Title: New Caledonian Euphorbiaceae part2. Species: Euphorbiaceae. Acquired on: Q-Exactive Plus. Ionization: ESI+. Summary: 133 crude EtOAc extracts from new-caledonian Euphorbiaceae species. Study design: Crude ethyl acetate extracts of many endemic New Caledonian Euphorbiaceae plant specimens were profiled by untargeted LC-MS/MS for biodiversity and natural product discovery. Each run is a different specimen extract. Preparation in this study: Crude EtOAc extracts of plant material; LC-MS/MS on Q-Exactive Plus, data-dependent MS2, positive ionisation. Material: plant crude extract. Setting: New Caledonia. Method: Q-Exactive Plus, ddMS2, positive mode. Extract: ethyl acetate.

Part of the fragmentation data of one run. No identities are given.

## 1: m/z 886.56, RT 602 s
strong (>30%): 503.2439 521.2588 531.2388 547.2332 549.2493 550.2564 559.2334 591.2596 609.2700
medium (5-30%): 475.2108 477.2233 485.2332 502.2362 515.2441 535.2292 536.2399 548.2399 563.2641 577.2435 579.2611 607.2535 608.2618

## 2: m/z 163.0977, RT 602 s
strong (>30%): 54.0346 81.0452 122.0715 136.0870 163.0977
medium (5-30%): 72.9377 95.0608 113.9639 121.0637 121.0763 123.0802 131.9743 146.0710
weak (<5%): 56.0502 64.0714 80.0375 82.0532 90.9482 97.0764 107.0857 112.9669 140.0820

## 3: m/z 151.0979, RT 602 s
strong (>30%): 110.0716 111.0794 151.0977
medium (5-30%): 67.0298 68.0501 69.0453 83.0609 84.0562 109.0765 124.0871 134.0712
weak (<5%): 56.0502 68.0331 81.0453 82.0657 93.0451 95.0608 97.0764 107.0605 122.0715 123.0918 135.0917

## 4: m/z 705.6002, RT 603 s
strong (>30%): 495.2656 705.5989
medium (5-30%): 64.0040 439.2031
weak (<5%): 51.0778 57.0705 66.0442 81.0706 109.1012 112.0873 121.1012 122.8792 221.8499 284.0923 338.1386 383.1406 551.3246 567.9693 604.3973

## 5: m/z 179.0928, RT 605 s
strong (>30%): 56.0138 95.0608 97.0400 136.0870 137.0822
medium (5-30%): 68.0501 96.0558 97.0765 109.0763 110.0715 111.0919 112.0873 120.0560 121.0763 122.0715 137.1058 138.1024 157.0061 161.0822 162.1023 179.0932
weak (<5%): 56.0502

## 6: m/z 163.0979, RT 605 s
strong (>30%): 54.0346 81.0452 122.0714 136.0869 163.0977
medium (5-30%): 72.9377 95.0607 113.9639 121.0640 121.0761 123.0790 131.9743
weak (<5%): 56.0502 64.0055 68.0500 80.0375 82.0530 97.0763 112.9671 120.0557 140.0817 146.0712

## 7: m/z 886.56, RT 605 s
strong (>30%): 475.2112 503.2441 515.2437 521.2581 531.2388 547.2337 548.2400 549.2493 559.2334 591.2592 609.2701
medium (5-30%): 477.2257 485.2337 501.2284 502.2347 504.2524 550.2562 563.2651 577.2435 579.2601 607.2546 608.2604

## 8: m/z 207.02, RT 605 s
strong (>30%): 115.9642
medium (5-30%): 133.9745 137.0821
weak (<5%): 95.0607 97.0764 98.0714 109.0763 110.0716 112.0872 116.9717 123.0916 124.0869 142.9748 148.0865 156.9915 161.0820 164.1182 165.0771 165.1133 179.0924 184.0016 189.1137

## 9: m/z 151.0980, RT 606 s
strong (>30%): 110.0716 111.0794 151.0977
medium (5-30%): 67.0297 68.0330 68.0501 69.0453 82.0656 83.0609 84.0561 109.0765 124.0871 134.0713
weak (<5%): 59.0611 85.0765 93.0451 95.0607 97.0764 107.0607 122.0714 123.0919 135.0918

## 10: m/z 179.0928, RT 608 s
strong (>30%): 56.0138 95.0608 97.0400 137.0821
medium (5-30%): 68.0501 70.0658 96.0560 97.0765 110.0717 111.0917 112.0873 120.0556 121.0762 122.0714 136.0870 137.1073 138.1025 161.0820 162.1026 179.0929
weak (<5%): 56.0502 109.0763

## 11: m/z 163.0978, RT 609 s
strong (>30%): 54.0346 81.0452 122.0715 136.0869 163.0977
medium (5-30%): 64.0077 72.9377 95.0608 113.9639 121.0640 121.0762 123.0802
weak (<5%): 56.0501 68.0501 80.0375 82.0531 97.0765 112.9669 120.0560 131.9742 140.0820 146.0710

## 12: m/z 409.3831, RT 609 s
strong (>30%): 69.0703 81.0704 95.0859 109.1014 121.1014 123.1171 137.1324
medium (5-30%): 83.0859 107.0859 111.1172 133.1009 135.1168 147.1165 149.1324 189.1636 191.1794 203.1800 217.1950 231.2107 243.2113 308.8065 314.8171

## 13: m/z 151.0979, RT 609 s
strong (>30%): 110.0715 111.0793 151.0976
medium (5-30%): 67.0297 68.0501 69.0453 83.0608 84.0561 109.0764 124.0870 134.0713
weak (<5%): 56.0502 59.0611 68.0331 82.0656 93.0452 95.0607 97.0763 107.0606 122.0712 123.0918 135.0918

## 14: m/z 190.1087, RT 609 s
strong (>30%): 80.0500 107.0606 148.0867 149.0819 150.0897 190.1080
medium (5-30%): 66.0344 67.0297 83.0608 95.0606 108.0563 109.0759 110.0717 111.0793 122.0715 124.0872 136.0867 147.0663 150.1026 163.0972 167.0063 173.0821

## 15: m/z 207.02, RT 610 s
strong (>30%): 115.9643
medium (5-30%): 133.9748 137.0822
weak (<5%): 95.0609 97.0763 109.0762 110.0715 112.0870 116.9719 123.0917 124.0867 142.9747 148.0868 156.9903 161.0822 164.0931 164.1183 165.0770 165.1135 165.9905 179.0927 189.1135

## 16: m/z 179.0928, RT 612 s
strong (>30%): 56.0138 95.0607 97.0399 137.0821
medium (5-30%): 68.0500 96.0558 97.0764 110.0715 111.0919 112.0873 120.0558 122.0716 136.0869 137.1070 138.1024 155.9745 161.0819 162.1024 179.0928
weak (<5%): 56.0500 111.0792 121.0761

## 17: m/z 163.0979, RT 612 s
strong (>30%): 54.0345 81.0452 122.0714 136.0868 163.0976
medium (5-30%): 72.9376 95.0607 113.9638 121.0635 121.0762 123.0798 146.0711
weak (<5%): 64.0030 68.0500 80.0373 82.0531 97.0763 107.0856 110.0714 112.9669 131.9742 140.0820

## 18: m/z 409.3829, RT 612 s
strong (>30%): 81.0703 95.0859 109.1013 123.1169 137.1324
medium (5-30%): 64.0960 69.0704 83.0859 107.0857 119.0856 121.1012 133.1012 135.1167 147.1166 149.1323 161.1322 163.1480 175.1479 189.1639 191.1794 203.1791 217.1950

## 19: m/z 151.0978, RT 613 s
strong (>30%): 110.0715 111.0793 151.0976
medium (5-30%): 67.0296 68.0500 69.0453 82.0655 83.0608 84.0561 109.0763 124.0870 134.0712
weak (<5%): 63.9270 68.0330 81.0451 93.0450 95.0607 97.0763 107.0606 122.0713 123.0918 135.0916

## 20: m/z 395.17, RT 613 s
strong (>30%): 98.0967 311.1167
medium (5-30%): 182.1537
weak (<5%): 57.0705 69.0705 81.0704 83.0859 95.0857 96.0811 99.1000 107.0857 109.1012 133.1013 145.1012 147.1163 159.1170 197.2015 293.1072 294.0916 312.1198 329.1981 395.1757

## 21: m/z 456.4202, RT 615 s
strong (>30%): 456.4198
medium (5-30%): 60.0451 81.0704 95.0860
weak (<5%): 57.0706 69.0706 70.0657 71.0861 83.0860 85.1016 93.0702 97.1017 105.0702 107.0857 109.1013 121.1010 123.1174 133.1015 135.1167 147.1167 161.1323 438.4081

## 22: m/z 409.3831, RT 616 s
strong (>30%): 81.0703 95.0859 109.1013 121.1012 123.1169 137.1324
medium (5-30%): 67.0548 69.0704 83.0860 93.0702 107.0857 111.1169 119.0856 133.1012 135.1167 147.1166 149.1324 161.1321 163.1481 175.1482 191.1794 231.2106

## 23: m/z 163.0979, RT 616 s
strong (>30%): 54.0345 81.0452 122.0714 136.0868 163.0976
medium (5-30%): 72.9376 95.0607 113.9638 121.0635 121.0761 123.0800 131.9743 140.0816 146.0713
weak (<5%): 56.0502 63.9674 80.0374 82.0530 97.0763 107.0856 112.9671 120.0557

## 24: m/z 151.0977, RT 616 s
strong (>30%): 110.0714 111.0792 151.0975
medium (5-30%): 67.0296 68.0500 69.0452 83.0607 84.0560 109.0762 110.0832 124.0868 134.0711
weak (<5%): 59.0610 63.9975 68.0330 82.0655 93.0449 95.0607 97.0762 122.0711 123.0916 135.0915

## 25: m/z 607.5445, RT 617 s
strong (>30%): 95.0858 109.1013 121.1012 147.1166 189.1635 191.1791
medium (5-30%): 57.0705 67.0548 69.0704 81.0703 93.0702 105.0701 107.0857 119.0857 123.1169 133.1011 135.1168 149.1323 159.1167 161.1323 203.1790 217.1947

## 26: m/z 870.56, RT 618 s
strong (>30%): 533.2544 592.2674 593.2753
medium (5-30%): 459.2172 460.2241 519.2380 531.2390
weak (<5%): 69.0697 461.2321 487.2562 491.2447 492.2519 505.2174 520.2436 532.2451 534.2574 547.2704 560.2407 565.2812 575.2654 577.2443 591.2595

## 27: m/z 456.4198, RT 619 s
strong (>30%): 456.4193
medium (5-30%): 60.0450 70.0656 81.0703 95.0859 107.0857
weak (<5%): 57.0706 69.0704 71.0861 83.0859 85.1014 93.0703 97.1016 105.0701 109.1015 111.1172 121.1014 133.1013 135.1170 161.1328 397.3821 438.4073

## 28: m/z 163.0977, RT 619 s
strong (>30%): 54.0346 81.0452 122.0715 136.0869 163.0977
medium (5-30%): 72.9377 95.0608 97.0764 112.9670 113.9639 121.0640 121.0763 123.0802 131.9744
weak (<5%): 68.0500 80.0373 82.0531 90.9481 110.0715 120.0562 140.0819 146.0711

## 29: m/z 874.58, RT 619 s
strong (>30%): 533.2542 534.2577 535.2608 593.2728 594.2771 595.2813
medium (5-30%): 63.9270 459.2179 460.2213 461.2261 462.2320 520.2424 521.2466 536.2636 592.2689 596.2844
weak (<5%): 69.0696 463.2394 492.2491 493.2534 522.2466 579.2510

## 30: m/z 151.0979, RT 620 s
strong (>30%): 110.0717 111.0794 151.0977
medium (5-30%): 67.0297 68.0501 69.0454 83.0609 84.0561 109.0766 124.0871 134.0713
weak (<5%): 56.0502 68.0331 81.0453 82.0657 93.0452 95.0608 97.0766 107.0606 122.0716 123.0918 135.0917

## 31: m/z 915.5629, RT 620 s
strong (>30%): 531.2382 549.2500 577.2446 609.2705
medium (5-30%): 69.0704 459.2166 475.2100 476.2180 477.2242 503.2467 532.2440 533.2595 535.2346 548.2402 550.2544 578.2490 591.2595 592.2668 607.2519 608.2605 610.2729 637.2656

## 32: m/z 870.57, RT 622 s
strong (>30%): 533.2548 592.2677 593.2756
medium (5-30%): 459.2175 460.2240 519.2388 531.2393 532.2454
weak (<5%): 69.0698 461.2321 491.2446 492.2517 505.2190 517.2187 520.2433 534.2575 547.2698 560.2411 565.2817 575.2647 577.2443 591.2599

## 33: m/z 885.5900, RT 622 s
strong (>30%): 533.2556 547.2335 607.2927
medium (5-30%): 459.2175 460.2249 475.2065 503.2530 519.2429 531.2419 532.2479 534.2607 535.2775 548.2377 549.2508 606.2847 608.2816
weak (<5%): 461.2351 501.2328 546.2264 560.2405 575.2299 579.2594

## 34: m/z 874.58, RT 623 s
strong (>30%): 533.2545 534.2579 535.2611 593.2727 594.2775 595.2816
medium (5-30%): 459.2186 460.2221 461.2257 462.2328 520.2420 521.2454 536.2641 592.2670 596.2854
weak (<5%): 69.0699 463.2388 492.2486 493.2552 522.2496 562.2493 567.2869

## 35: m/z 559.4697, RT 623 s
strong (>30%): 58.9407 59.9596 100.9763 105.9676 118.1337

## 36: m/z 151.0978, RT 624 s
strong (>30%): 110.0717 111.0794 151.0977
medium (5-30%): 67.0297 68.0501 69.0454 83.0609 84.0561 109.0765 124.0871 134.0713
weak (<5%): 56.0503 59.0611 68.0332 82.0657 93.0452 95.0608 97.0766 107.0608 122.0715 123.0917 135.0918

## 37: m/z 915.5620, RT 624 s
strong (>30%): 531.2389 549.2495 577.2448 609.2705
medium (5-30%): 63.9326 69.0705 475.2113 476.2194 521.2495 532.2426 533.2569 535.2333 548.2401 550.2537 578.2478 591.2602 592.2662 607.2538 608.2621 610.2719 637.2653 638.2672

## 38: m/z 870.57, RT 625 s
strong (>30%): 533.2549 592.2679 593.2758
medium (5-30%): 459.2177 460.2246 519.2388 531.2393
weak (<5%): 69.0698 461.2325 487.2581 491.2455 492.2525 505.2186 517.2169 520.2445 532.2454 534.2588 560.2418 565.2825 575.2659 577.2449 591.2604

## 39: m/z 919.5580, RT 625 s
strong (>30%): 475.2115 477.2729 491.2451 503.2477 504.2514 518.2307 519.2858 535.2634 549.2501 563.2670 607.2557 608.2629
medium (5-30%): 448.2711 476.2186 492.2505 505.2663 506.2710 521.2133 531.2386 547.2348 564.2726 651.2817

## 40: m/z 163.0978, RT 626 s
strong (>30%): 54.0346 81.0452 122.0715 136.0869 163.0977
medium (5-30%): 72.9377 95.0607 97.0762 113.9639 121.0641 121.0762 123.0788
weak (<5%): 56.0502 68.0500 80.0374 82.0531 110.0713 112.9669 120.0557 131.9744 140.0819 146.0712

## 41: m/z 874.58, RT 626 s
strong (>30%): 533.2539 534.2577 535.2607 593.2724 594.2770 595.2814
medium (5-30%): 459.2174 460.2206 461.2266 462.2324 520.2407 521.2426 536.2630 592.2673 596.2840
weak (<5%): 69.0704 83.0860 463.2381 492.2484 493.2532 494.2550 562.2478

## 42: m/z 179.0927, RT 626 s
strong (>30%): 56.0138 97.0400 137.0822
medium (5-30%): 68.0501 95.0608 96.0560 97.0765 110.0717 111.0918 112.0872 121.0764 136.0869 137.1056 138.1025 155.9749 161.0819 162.1024 179.0930
weak (<5%): 56.0501 120.0555 122.0711 134.9561

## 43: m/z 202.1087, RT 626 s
strong (>30%): 161.0821
medium (5-30%): 93.0451 120.0558 134.0714 162.0892 202.1086
weak (<5%): 68.0500 79.0295 92.0497 95.0608 96.0448 102.0916 108.0562 114.9566 119.0605 121.0639 135.0666 160.0870 175.0982 179.0926

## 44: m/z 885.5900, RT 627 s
strong (>30%): 533.2546 607.2916
medium (5-30%): 459.2168 460.2246 503.2480 519.2416 532.2466 534.2595 535.2754 547.2331 548.2401 549.2501 606.2831 608.2926
weak (<5%): 69.0704 461.2341 475.2129 506.2625 531.2421 536.2691 560.2424 591.2576

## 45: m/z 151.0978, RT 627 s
strong (>30%): 110.0716 111.0794 151.0977
medium (5-30%): 63.8945 67.0297 68.0331 68.0501 69.0453 83.0609 84.0561 109.0764 124.0870 134.0713
weak (<5%): 56.0502 82.0656 93.0451 95.0607 97.0765 107.0608 122.0714 123.0918 135.0916

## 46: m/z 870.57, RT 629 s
strong (>30%): 533.2546 592.2676 593.2756
medium (5-30%): 459.2175 460.2242 519.2390 531.2388 532.2450
weak (<5%): 69.0705 461.2325 473.2341 487.2578 491.2437 492.2522 505.2196 520.2446 534.2581 560.2410 565.2805 575.2651 577.2438 591.2606

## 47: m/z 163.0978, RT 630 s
strong (>30%): 54.0346 81.0453 113.9640 122.0715 136.0870 163.0978
medium (5-30%): 72.9377 95.0608 112.9670 121.0642 121.0763 123.0803 131.9744 140.0820
weak (<5%): 56.0502 68.0501 71.9408 80.0374 82.0531 83.0609 97.0765 146.0712

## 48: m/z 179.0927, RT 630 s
strong (>30%): 56.0139 95.0608 97.0401 137.0822
medium (5-30%): 68.0501 96.0560 97.0766 110.0717 111.0917 112.0874 120.0560 121.0765 136.0871 138.1024 155.9746 161.0824 162.1027 179.0930
weak (<5%): 109.0767 134.9563 137.1075 139.1104

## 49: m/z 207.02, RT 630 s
strong (>30%): 115.9643
medium (5-30%): 133.9748 137.0821
weak (<5%): 95.0609 97.0763 109.0764 110.0715 111.0918 112.0872 116.9720 124.0872 142.9751 148.0868 150.1026 156.9911 161.0822 164.0934 165.0771 165.1134 179.0928 184.0019 189.1133

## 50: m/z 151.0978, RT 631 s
strong (>30%): 110.0716 111.0795 151.0977
medium (5-30%): 67.0297 68.0501 69.0453 83.0609 84.0561 109.0765 110.0833 124.0871 134.0713
weak (<5%): 58.0658 68.0331 82.0657 93.0452 95.0607 97.0764 107.0607 122.0714 123.0918 135.0917

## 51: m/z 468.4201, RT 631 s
strong (>30%): 69.0705 81.0704 84.0813 95.0860 109.1014
medium (5-30%): 60.0449 63.9005 67.0550 70.0658 93.0704 96.0813 107.0858 110.0967 119.0858 121.1015 123.1170 126.0914 135.1169 137.1326 149.1327 152.1434 468.4193

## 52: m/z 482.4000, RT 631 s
strong (>30%): 69.0705 81.0705 95.0860 107.0859
medium (5-30%): 79.0547 89.0601 93.0704 94.0656 105.0703 108.0810 109.1015 110.0603 121.1012 123.1169 124.0759 133.1014 135.1167 138.0918 148.1121 149.1327 439.8435 482.3966

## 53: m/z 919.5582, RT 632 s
strong (>30%): 475.2110 491.2444 503.2451 518.2313 519.2720 535.2363 563.2656
medium (5-30%): 311.2945 420.2310 448.2248 452.2192 460.2277 476.2184 477.2637 492.2524 504.2512 505.2613 521.2104 531.2407 549.2484 564.2700 651.2816

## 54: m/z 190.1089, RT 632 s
strong (>30%): 80.0500 107.0607 148.0868 149.0820 150.0901 190.1078
medium (5-30%): 66.0344 67.0296 81.0451 83.0609 95.0607 108.0558 109.0760 110.0714 111.0793 121.0756 122.0714 124.0870 147.0667 163.0975 172.0865 173.0823

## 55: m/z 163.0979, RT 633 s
strong (>30%): 54.0346 81.0452 122.0715 136.0869 163.0977
medium (5-30%): 72.9378 95.0608 113.9639 121.0637 121.0763 123.0802
weak (<5%): 56.0502 68.0500 80.0374 82.0531 97.0764 110.0715 112.9667 120.0559 131.9744 140.0819 146.0713

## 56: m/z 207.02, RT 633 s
strong (>30%): 115.9643
medium (5-30%): 133.9747 137.0822
weak (<5%): 56.0501 95.0607 97.0762 110.0714 112.0870 116.9721 123.0919 124.0872 142.9750 148.0866 150.1025 156.9908 161.0821 165.0769 165.1135 179.0927 184.0013 189.1135

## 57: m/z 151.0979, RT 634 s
strong (>30%): 110.0716 111.0794 151.0977
medium (5-30%): 67.0297 68.0501 69.0453 83.0609 84.0562 109.0765 124.0871 134.0712
weak (<5%): 56.0502 68.0331 81.0453 82.0657 93.0451 95.0607 97.0765 107.0607 122.0716 123.0917 135.0918

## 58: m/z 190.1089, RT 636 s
strong (>30%): 80.0500 107.0607 148.0869 149.0820 150.0902 190.1078
medium (5-30%): 66.0343 67.0298 81.0451 95.0607 108.0565 109.0764 110.0716 111.0797 121.0758 122.0714 124.0872 132.0555 147.0663 162.1024 163.0978 173.0821

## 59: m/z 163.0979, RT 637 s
strong (>30%): 54.0346 81.0452 122.0715 136.0870 163.0978
medium (5-30%): 72.9378 95.0608 113.9640 121.0641 121.0763 123.0802 131.9743 140.0822 146.0713
weak (<5%): 71.9408 80.0374 82.0531 83.0609 97.0763 110.0713 112.9669 120.0556

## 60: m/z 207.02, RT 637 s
strong (>30%): 115.9643
medium (5-30%): 133.9747 137.0823
weak (<5%): 56.0501 95.0608 109.0765 113.9637 116.9721 123.0918 124.0870 138.1027 142.9751 148.0867 156.9911 161.0825 164.0928 165.0767 165.1129 165.9910 179.0930 184.0013 189.1133
